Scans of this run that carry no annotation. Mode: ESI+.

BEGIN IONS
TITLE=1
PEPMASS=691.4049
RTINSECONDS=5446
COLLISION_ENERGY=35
267.211 4
359.252 5
419.394 4
437.423 5
501.484 6
511.482 21
519.500 4
529.518 100
539.616 6
547.476 6
617.500 4
655.584 13
672.668 9
673.605 43
END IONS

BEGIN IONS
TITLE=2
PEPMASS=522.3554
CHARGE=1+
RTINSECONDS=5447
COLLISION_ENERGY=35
184.105 100
385.014 8
504.356 79
END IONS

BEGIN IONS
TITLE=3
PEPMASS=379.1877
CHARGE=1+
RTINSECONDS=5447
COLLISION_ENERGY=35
133.038 7
212.011 10
255.086 9
269.117 12
283.165 12
291.283 17
319.242 13
321.247 30
322.262 8
333.264 10
343.177 13
351.050 13
361.334 100
364.131 10
END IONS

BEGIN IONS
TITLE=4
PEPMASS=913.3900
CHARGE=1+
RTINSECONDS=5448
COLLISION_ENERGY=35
271.113 100
433.214 6
519.230 43
561.028 4
665.302 8
665.920 3
740.249 3
827.323 9
852.625 4
869.542 3
894.654 6
895.383 9
END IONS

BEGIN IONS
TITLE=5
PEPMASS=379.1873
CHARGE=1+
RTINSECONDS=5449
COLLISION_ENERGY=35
247.137 8
277.082 10
291.317 7
304.974 6
318.282 6
321.119 13
333.180 13
337.194 8
343.225 8
351.248 13
355.233 6
360.284 40
361.321 100
364.221 7
END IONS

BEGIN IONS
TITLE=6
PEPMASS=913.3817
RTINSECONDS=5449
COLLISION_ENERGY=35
271.103 100
433.110 7
501.289 5
519.253 70
647.349 4
665.510 5
827.322 7
869.067 5
895.284 13
END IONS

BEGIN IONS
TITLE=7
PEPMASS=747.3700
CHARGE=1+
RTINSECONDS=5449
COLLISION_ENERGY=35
335.262 44
470.359 47
471.158 60
507.492 43
520.413 60
521.476 36
593.400 41
597.554 34
601.408 47
645.872 35
680.416 63
703.760 35
730.640 46
731.591 100
END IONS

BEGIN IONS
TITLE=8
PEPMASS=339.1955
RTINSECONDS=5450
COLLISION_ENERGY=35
149.012 51
163.140 18
177.103 20
203.186 59
239.109 18
241.181 65
255.226 21
257.260 22
265.228 10
283.213 16
303.268 13
311.264 12
320.386 30
321.336 100
END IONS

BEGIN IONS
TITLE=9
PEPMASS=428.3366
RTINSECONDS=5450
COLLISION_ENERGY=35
137.993 6
156.093 3
392.409 3
410.378 100
END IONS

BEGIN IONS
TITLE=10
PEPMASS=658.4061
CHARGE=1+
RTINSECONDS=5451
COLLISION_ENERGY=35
517.473 100
518.512 74
560.631 6
561.589 3
640.469 81
641.496 66
END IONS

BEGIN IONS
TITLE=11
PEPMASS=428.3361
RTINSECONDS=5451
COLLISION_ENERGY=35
138.001 9
156.100 5
314.230 3
392.444 5
410.375 100
END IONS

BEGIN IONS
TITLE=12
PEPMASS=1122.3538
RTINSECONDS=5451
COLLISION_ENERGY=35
509.196 8
650.426 11
666.243 11
766.124 15
778.198 11
878.200 34
890.042 44
894.361 6
987.242 7
990.129 100
991.399 7
1003.717 6
1061.785 16
1077.742 19
END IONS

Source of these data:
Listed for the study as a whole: Petroselinum crispum, blank sample
MS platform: LTQ-FT (Thermo Fisher Scientific)
Sample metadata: treatment: cultivation shelf grown; organism: Petroselinum crispum; tissue: shoot; cultivar: Paramount
Data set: LC-MS analysis of parsley
Accession: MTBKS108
